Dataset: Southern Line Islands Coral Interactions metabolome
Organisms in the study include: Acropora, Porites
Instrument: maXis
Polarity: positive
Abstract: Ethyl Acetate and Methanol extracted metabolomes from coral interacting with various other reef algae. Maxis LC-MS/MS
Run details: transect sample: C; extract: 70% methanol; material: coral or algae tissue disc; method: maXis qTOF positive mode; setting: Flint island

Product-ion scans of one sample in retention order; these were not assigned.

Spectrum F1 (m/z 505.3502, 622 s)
<p m="137.0562" h="459"/>
<p m="147.0389" h="468"/>
<p m="147.0751" h="459"/>
<p m="221.1123" h="706"/>
<p m="252.1583" h="449"/>
<p m="256.2606" h="789"/>
<p m="271.3238" h="459"/>
<p m="277.1742" h="468"/>
<p m="367.1867" h="468"/>
<p m="467.8271" h="624"/>
<p m="502.3854" h="550"/>
<p m="502.4512" h="1000"/>
<p m="503.2817" h="917"/>
<p m="503.3122" h="853"/>
<p m="503.3608" h="596"/>
<p m="503.3959" h="596"/>
<p m="503.4850" h="578"/>
<p m="503.5194" h="532"/>

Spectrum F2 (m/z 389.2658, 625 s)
<p m="121.0672" h="632"/>
<p m="160.9793" h="912"/>
<p m="181.0860" h="647"/>
<p m="185.8876" h="662"/>
<p m="199.1383" h="647"/>
<p m="219.0190" h="603"/>
<p m="241.8400" h="588"/>
<p m="243.0557" h="706"/>
<p m="243.1302" h="618"/>
<p m="263.1598" h="750"/>
<p m="281.0495" h="603"/>
<p m="287.1450" h="662"/>
<p m="289.1823" h="706"/>
<p m="331.1875" h="897"/>
<p m="333.1717" h="647"/>
<p m="341.1864" h="691"/>
<p m="366.2473" h="677"/>
<p m="387.2357" h="1000"/>

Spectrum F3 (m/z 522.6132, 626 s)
<p m="109.0988" h="249"/>
<p m="114.0920" h="298"/>
<p m="132.0807" h="265"/>
<p m="161.0312" h="243"/>
<p m="182.0503" h="271"/>
<p m="185.1462" h="243"/>
<p m="203.9715" h="271"/>
<p m="254.2824" h="265"/>
<p m="268.2962" h="260"/>
<p m="270.3105" h="470"/>
<p m="279.1490" h="287"/>
<p m="280.7741" h="304"/>
<p m="282.3120" h="348"/>
<p m="365.2058" h="282"/>
<p m="391.2090" h="260"/>
<p m="402.4410" h="254"/>
<p m="483.4001" h="282"/>
<p m="520.5853" h="1000"/>

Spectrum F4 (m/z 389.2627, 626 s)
<p m="125.1005" h="540"/>
<p m="129.1442" h="784"/>
<p m="149.0244" h="527"/>
<p m="178.1241" h="527"/>
<p m="191.0999" h="743"/>
<p m="193.0860" h="500"/>
<p m="223.0626" h="824"/>
<p m="231.2092" h="486"/>
<p m="243.0851" h="554"/>
<p m="251.0499" h="554"/>
<p m="253.1324" h="554"/>
<p m="286.2567" h="676"/>
<p m="315.2172" h="757"/>
<p m="321.1247" h="635"/>
<p m="333.1949" h="595"/>
<p m="386.3428" h="513"/>
<p m="386.3780" h="500"/>
<p m="387.2390" h="1000"/>

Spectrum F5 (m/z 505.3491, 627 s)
<p m="121.0971" h="393"/>
<p m="123.0962" h="524"/>
<p m="135.1127" h="385"/>
<p m="162.0659" h="459"/>
<p m="190.1326" h="434"/>
<p m="235.0839" h="393"/>
<p m="256.2632" h="549"/>
<p m="261.1140" h="393"/>
<p m="268.3053" h="418"/>
<p m="284.2937" h="385"/>
<p m="417.3579" h="426"/>
<p m="463.4416" h="410"/>
<p m="502.3106" h="631"/>
<p m="502.3642" h="385"/>
<p m="502.3940" h="442"/>
<p m="503.2971" h="1000"/>
<p m="503.3365" h="606"/>
<p m="503.3984" h="557"/>

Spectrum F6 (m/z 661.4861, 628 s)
<p m="193.0756" h="647"/>
<p m="226.9502" h="1000"/>
<p m="263.1224" h="418"/>
<p m="269.1044" h="402"/>
<p m="291.1342" h="426"/>
<p m="293.1787" h="402"/>
<p m="297.2001" h="459"/>
<p m="344.2213" h="410"/>
<p m="375.3175" h="451"/>
<p m="494.5649" h="688"/>
<p m="495.5681" h="516"/>
<p m="549.3336" h="721"/>
<p m="551.3094" h="451"/>
<p m="591.4016" h="541"/>
<p m="644.5378" h="639"/>
<p m="648.4446" h="443"/>
<p m="658.5408" h="926"/>
<p m="659.4908" h="565"/>

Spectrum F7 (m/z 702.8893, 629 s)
<p m="123.1216" h="79"/>
<p m="226.9522" h="1000"/>
<p m="227.9613" h="79"/>
<p m="263.2562" h="79"/>
<p m="294.9428" h="119"/>
<p m="362.9310" h="214"/>
<p m="402.2648" h="82"/>
<p m="430.9100" h="105"/>
<p m="463.4199" h="76"/>
<p m="494.5697" h="264"/>
<p m="503.4710" h="76"/>
<p m="613.5983" h="84"/>
<p m="645.3955" h="77"/>
<p m="697.6431" h="97"/>
<p m="699.5256" h="109"/>
<p m="699.5766" h="99"/>
<p m="700.4358" h="92"/>
<p m="700.6118" h="81"/>

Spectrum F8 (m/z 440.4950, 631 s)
<p m="45.0660" h="643"/>
<p m="149.0180" h="772"/>
<p m="173.0195" h="715"/>
<p m="188.1820" h="643"/>
<p m="223.9327" h="672"/>
<p m="226.2649" h="629"/>
<p m="227.2599" h="657"/>
<p m="229.2385" h="672"/>
<p m="240.2652" h="1000"/>
<p m="241.2777" h="643"/>
<p m="272.3029" h="829"/>
<p m="287.1650" h="686"/>
<p m="289.1855" h="743"/>
<p m="327.1573" h="858"/>
<p m="371.1649" h="672"/>
<p m="422.4662" h="815"/>
<p m="438.2806" h="657"/>
<p m="438.7885" h="629"/>

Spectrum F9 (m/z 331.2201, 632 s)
<p m="111.0769" h="446"/>
<p m="133.0989" h="434"/>
<p m="160.1115" h="398"/>
<p m="173.0979" h="578"/>
<p m="184.0924" h="482"/>
<p m="184.1546" h="518"/>
<p m="189.1441" h="446"/>
<p m="200.1362" h="603"/>
<p m="205.1767" h="566"/>
<p m="225.1284" h="422"/>
<p m="230.1613" h="518"/>
<p m="240.2713" h="1000"/>
<p m="253.9386" h="374"/>
<p m="263.1309" h="422"/>
<p m="273.0970" h="603"/>
<p m="273.1408" h="398"/>
<p m="275.1642" h="434"/>
<p m="315.1587" h="542"/>

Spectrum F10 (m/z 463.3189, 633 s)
<p m="99.0534" h="596"/>
<p m="134.9779" h="436"/>
<p m="153.0980" h="617"/>
<p m="181.0888" h="521"/>
<p m="235.1308" h="447"/>
<p m="242.2808" h="490"/>
<p m="264.7849" h="457"/>
<p m="277.0228" h="511"/>
<p m="281.1391" h="436"/>
<p m="289.1498" h="574"/>
<p m="327.1353" h="628"/>
<p m="331.1144" h="468"/>
<p m="400.2897" h="628"/>
<p m="401.3047" h="596"/>
<p m="417.2095" h="447"/>
<p m="461.2118" h="628"/>
<p m="461.2784" h="851"/>
<p m="461.3503" h="1000"/>

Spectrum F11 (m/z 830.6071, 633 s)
<p m="102.0651" h="139"/>
<p m="173.1346" h="153"/>
<p m="226.9498" h="145"/>
<p m="295.1224" h="310"/>
<p m="362.9279" h="230"/>
<p m="420.8799" h="205"/>
<p m="422.2167" h="136"/>
<p m="494.2228" h="136"/>
<p m="494.5632" h="1000"/>
<p m="495.5672" h="460"/>
<p m="496.5757" h="173"/>
<p m="677.7958" h="136"/>
<p m="686.1281" h="136"/>
<p m="826.6031" h="151"/>
<p m="827.7138" h="196"/>
<p m="828.5424" h="438"/>
<p m="828.6340" h="196"/>
<p m="828.6852" h="139"/>

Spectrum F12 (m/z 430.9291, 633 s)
<p m="135.1158" h="200"/>
<p m="156.9466" h="200"/>
<p m="158.9625" h="1000"/>
<p m="162.0516" h="162"/>
<p m="163.0006" h="213"/>
<p m="165.0500" h="188"/>
<p m="177.0827" h="188"/>
<p m="226.9510" h="238"/>
<p m="249.1062" h="167"/>
<p m="293.1317" h="167"/>
<p m="295.1252" h="183"/>
<p m="321.1979" h="167"/>
<p m="345.1940" h="183"/>
<p m="349.2025" h="192"/>
<p m="411.2471" h="188"/>
<p m="415.3297" h="200"/>
<p m="429.2503" h="242"/>
<p m="429.3022" h="337"/>

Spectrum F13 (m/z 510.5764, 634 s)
<p m="151.1515" h="106"/>
<p m="158.9653" h="108"/>
<p m="171.1423" h="108"/>
<p m="199.1419" h="113"/>
<p m="205.0144" h="115"/>
<p m="252.1152" h="121"/>
<p m="256.2636" h="148"/>
<p m="257.2640" h="115"/>
<p m="268.2989" h="163"/>
<p m="282.3207" h="184"/>
<p m="323.1771" h="108"/>
<p m="324.3661" h="132"/>
<p m="451.2456" h="111"/>
<p m="492.5576" h="150"/>
<p m="493.5491" h="128"/>
<p m="507.3175" h="213"/>
<p m="508.3388" h="156"/>
<p m="508.5829" h="1000"/>

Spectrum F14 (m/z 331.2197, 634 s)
<p m="97.0609" h="329"/>
<p m="175.1203" h="378"/>
<p m="181.0805" h="183"/>
<p m="186.1181" h="378"/>
<p m="189.1224" h="427"/>
<p m="245.1046" h="525"/>
<p m="259.1495" h="476"/>
<p m="263.1423" h="464"/>
<p m="275.1513" h="427"/>
<p m="303.1595" h="390"/>
<p m="329.1475" h="439"/>
<p m="329.1872" h="1000"/>

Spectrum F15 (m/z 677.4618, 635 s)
<p m="61.9039" h="467"/>
<p m="150.1328" h="438"/>
<p m="158.9677" h="505"/>
<p m="170.0686" h="486"/>
<p m="190.1227" h="505"/>
<p m="226.9505" h="1000"/>
<p m="243.1516" h="486"/>
<p m="307.1544" h="600"/>
<p m="319.1252" h="533"/>
<p m="336.9289" h="495"/>
<p m="377.2294" h="438"/>
<p m="393.2649" h="714"/>
<p m="451.2582" h="781"/>
<p m="587.5034" h="438"/>
<p m="599.8305" h="543"/>
<p m="607.4084" h="886"/>
<p m="675.3832" h="638"/>
<p m="675.5045" h="838"/>

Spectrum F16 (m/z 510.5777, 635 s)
<p m="110.1058" h="107"/>
<p m="153.1302" h="91"/>
<p m="229.2415" h="101"/>
<p m="254.2818" h="268"/>
<p m="256.2698" h="134"/>
<p m="270.3210" h="95"/>
<p m="282.3196" h="166"/>
<p m="283.3149" h="116"/>
<p m="359.2154" h="93"/>
<p m="374.1201" h="93"/>
<p m="381.2138" h="97"/>
<p m="385.2855" h="103"/>
<p m="389.4613" h="97"/>
<p m="425.3719" h="99"/>
<p m="492.5509" h="91"/>
<p m="507.3250" h="97"/>
<p m="507.5663" h="114"/>
<p m="508.5821" h="1000"/>

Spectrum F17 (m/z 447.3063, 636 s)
<p m="106.9526" h="470"/>
<p m="108.0852" h="480"/>
<p m="123.0814" h="459"/>
<p m="158.9605" h="520"/>
<p m="232.1405" h="459"/>
<p m="236.1300" h="490"/>
<p m="334.1930" h="500"/>
<p m="334.2767" h="622"/>
<p m="349.2959" h="459"/>
<p m="361.2229" h="541"/>
<p m="368.7461" h="500"/>
<p m="376.3254" h="490"/>
<p m="387.2882" h="694"/>
<p m="431.2746" h="470"/>
<p m="445.2321" h="582"/>
<p m="445.2851" h="888"/>
<p m="445.3349" h="878"/>
<p m="445.3766" h="1000"/>

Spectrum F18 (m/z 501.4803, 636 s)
<p m="108.0579" h="227"/>
<p m="159.9730" h="223"/>
<p m="193.0850" h="367"/>
<p m="226.9495" h="664"/>
<p m="249.1335" h="218"/>
<p m="252.8751" h="188"/>
<p m="412.2714" h="214"/>
<p m="445.1871" h="218"/>
<p m="445.3400" h="214"/>
<p m="454.2634" h="218"/>
<p m="457.3151" h="201"/>
<p m="470.2888" h="192"/>
<p m="482.4737" h="201"/>
<p m="485.3179" h="192"/>
<p m="498.5764" h="402"/>
<p m="498.7890" h="240"/>
<p m="499.3140" h="328"/>
<p m="499.4413" h="1000"/>

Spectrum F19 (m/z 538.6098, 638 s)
<p m="109.1032" h="287"/>
<p m="137.0611" h="208"/>
<p m="141.0013" h="264"/>
<p m="195.0997" h="208"/>
<p m="215.1298" h="196"/>
<p m="265.2898" h="181"/>
<p m="269.1387" h="181"/>
<p m="282.3127" h="657"/>
<p m="283.3155" h="528"/>
<p m="286.3101" h="724"/>
<p m="331.2152" h="196"/>
<p m="385.0227" h="189"/>
<p m="402.2545" h="185"/>
<p m="492.5555" h="245"/>
<p m="503.4770" h="185"/>
<p m="520.5721" h="581"/>
<p m="521.5856" h="332"/>
<p m="536.5798" h="1000"/>

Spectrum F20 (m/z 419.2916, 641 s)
<p m="98.9836" h="607"/>
<p m="123.0397" h="573"/>
<p m="135.0849" h="517"/>
<p m="137.0490" h="483"/>
<p m="138.1089" h="539"/>
<p m="198.1328" h="494"/>
<p m="219.1325" h="494"/>
<p m="226.9437" h="494"/>
<p m="233.1107" h="921"/>
<p m="240.1801" h="506"/>
<p m="268.2995" h="551"/>
<p m="291.2249" h="573"/>
<p m="293.1437" h="551"/>
<p m="296.2050" h="595"/>
<p m="301.2100" h="517"/>
<p m="359.2017" h="506"/>
<p m="371.2390" h="663"/>
<p m="417.2441" h="1000"/>

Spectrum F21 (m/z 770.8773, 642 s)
<p m="158.9601" h="226"/>
<p m="226.9507" h="948"/>
<p m="253.0820" h="226"/>
<p m="294.6761" h="311"/>
<p m="294.9377" h="462"/>
<p m="312.1508" h="241"/>
<p m="362.9247" h="1000"/>
<p m="363.9290" h="307"/>
<p m="405.9587" h="288"/>
<p m="429.0230" h="231"/>
<p m="430.9132" h="788"/>
<p m="491.1860" h="226"/>
<p m="494.5641" h="688"/>
<p m="566.8802" h="420"/>
<p m="699.5316" h="236"/>
<p m="767.6054" h="260"/>
<p m="767.6225" h="255"/>
<p m="768.6781" h="236"/>

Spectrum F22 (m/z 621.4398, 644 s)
<p m="195.0933" h="450"/>
<p m="197.0809" h="470"/>
<p m="206.1206" h="460"/>
<p m="216.9214" h="600"/>
<p m="272.9852" h="530"/>
<p m="279.1194" h="450"/>
<p m="315.2246" h="470"/>
<p m="317.2350" h="460"/>
<p m="350.8024" h="450"/>
<p m="384.2687" h="490"/>
<p m="405.2612" h="450"/>
<p m="430.9132" h="480"/>
<p m="483.2806" h="620"/>
<p m="508.5815" h="710"/>
<p m="521.2231" h="470"/>
<p m="618.5845" h="720"/>
<p m="619.3915" h="1000"/>
<p m="619.4473" h="630"/>

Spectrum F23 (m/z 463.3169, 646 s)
<p m="124.9315" h="217"/>
<p m="171.0634" h="213"/>
<p m="221.1144" h="235"/>
<p m="223.1074" h="308"/>
<p m="235.1262" h="466"/>
<p m="242.2917" h="262"/>
<p m="301.8565" h="222"/>
<p m="329.2009" h="217"/>
<p m="333.2752" h="240"/>
<p m="377.2238" h="208"/>
<p m="389.6521" h="199"/>
<p m="393.2000" h="213"/>
<p m="405.2492" h="267"/>
<p m="407.2566" h="235"/>
<p m="416.2247" h="222"/>
<p m="460.9304" h="204"/>
<p m="461.2577" h="308"/>
<p m="461.3072" h="1000"/>

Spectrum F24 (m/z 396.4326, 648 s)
<p m="95.0842" h="58"/>
<p m="97.1043" h="88"/>
<p m="108.8619" h="65"/>
<p m="124.1185" h="79"/>
<p m="133.0615" h="68"/>
<p m="144.1378" h="61"/>
<p m="151.1507" h="61"/>
<p m="153.8593" h="69"/>
<p m="158.1548" h="117"/>
<p m="172.1682" h="1000"/>
<p m="173.1759" h="143"/>
<p m="180.9858" h="66"/>
<p m="202.0347" h="59"/>
<p m="232.1908" h="64"/>
<p m="239.1940" h="64"/>
<p m="245.1843" h="69"/>
<p m="251.1290" h="66"/>
<p m="394.2277" h="64"/>

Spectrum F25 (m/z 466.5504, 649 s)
<p m="123.1071" h="404"/>
<p m="156.0649" h="349"/>
<p m="219.2069" h="395"/>
<p m="235.1367" h="496"/>
<p m="257.7234" h="532"/>
<p m="279.1500" h="330"/>
<p m="294.1441" h="376"/>
<p m="295.1553" h="449"/>
<p m="323.2158" h="376"/>
<p m="389.2996" h="330"/>
<p m="411.2786" h="349"/>
<p m="428.2500" h="367"/>
<p m="447.8771" h="376"/>
<p m="448.1552" h="358"/>
<p m="463.2972" h="413"/>
<p m="464.2063" h="358"/>
<p m="464.2363" h="340"/>
<p m="464.3095" h="1000"/>

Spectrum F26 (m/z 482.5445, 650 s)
<p m="123.1232" h="323"/>
<p m="172.1177" h="231"/>
<p m="193.0868" h="258"/>
<p m="197.1206" h="247"/>
<p m="226.2452" h="274"/>
<p m="228.2383" h="253"/>
<p m="246.1179" h="237"/>
<p m="254.2827" h="661"/>
<p m="256.2651" h="269"/>
<p m="258.2754" h="441"/>
<p m="282.3214" h="263"/>
<p m="301.1696" h="247"/>
<p m="310.3398" h="231"/>
<p m="319.2846" h="253"/>
<p m="449.2571" h="258"/>
<p m="451.2521" h="581"/>
<p m="464.5223" h="274"/>
<p m="480.5463" h="1000"/>

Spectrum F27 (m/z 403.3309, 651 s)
<p m="114.0922" h="629"/>
<p m="121.0842" h="438"/>
<p m="123.0788" h="820"/>
<p m="125.0563" h="483"/>
<p m="191.0755" h="528"/>
<p m="221.1853" h="472"/>
<p m="224.1642" h="528"/>
<p m="249.1241" h="449"/>
<p m="260.0704" h="472"/>
<p m="265.1891" h="472"/>
<p m="313.1893" h="483"/>
<p m="328.1504" h="517"/>
<p m="331.2020" h="787"/>
<p m="345.1535" h="528"/>
<p m="358.2151" h="449"/>
<p m="369.2877" h="449"/>
<p m="401.2606" h="483"/>
<p m="401.3042" h="1000"/>

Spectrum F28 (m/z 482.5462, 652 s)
<p m="96.0799" h="113"/>
<p m="113.0584" h="134"/>
<p m="137.0526" h="241"/>
<p m="147.0789" h="121"/>
<p m="156.9612" h="144"/>
<p m="187.0349" h="121"/>
<p m="191.1786" h="121"/>
<p m="228.2275" h="123"/>
<p m="238.2525" h="142"/>
<p m="254.2790" h="168"/>
<p m="255.2905" h="115"/>
<p m="256.2632" h="226"/>
<p m="258.2789" h="115"/>
<p m="277.2419" h="244"/>
<p m="292.1478" h="134"/>
<p m="371.1690" h="118"/>
<p m="451.2534" h="341"/>
<p m="480.5444" h="1000"/>

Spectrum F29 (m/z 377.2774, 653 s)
<p m="107.0477" h="266"/>
<p m="107.9681" h="254"/>
<p m="123.0403" h="260"/>
<p m="123.0778" h="243"/>
<p m="125.0966" h="289"/>
<p m="138.8764" h="312"/>
<p m="151.1424" h="249"/>
<p m="191.0630" h="225"/>
<p m="209.0758" h="330"/>
<p m="289.2532" h="231"/>
<p m="291.1710" h="301"/>
<p m="317.2050" h="254"/>
<p m="339.2328" h="237"/>
<p m="359.2603" h="237"/>
<p m="361.1982" h="231"/>
<p m="361.2701" h="318"/>
<p m="375.2467" h="1000"/>
<p m="375.2800" h="260"/>

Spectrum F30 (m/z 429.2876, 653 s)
<p m="130.1542" h="259"/>
<p m="150.0848" h="241"/>
<p m="151.0348" h="247"/>
<p m="151.0666" h="253"/>
<p m="158.9615" h="1000"/>
<p m="175.0498" h="276"/>
<p m="206.1707" h="241"/>
<p m="213.1010" h="241"/>
<p m="226.9489" h="385"/>
<p m="246.1374" h="264"/>
<p m="289.1369" h="276"/>
<p m="311.2885" h="276"/>
<p m="317.1690" h="253"/>
<p m="341.1859" h="333"/>
<p m="357.2788" h="247"/>
<p m="359.1962" h="322"/>
<p m="363.1774" h="333"/>
<p m="373.1925" h="281"/>
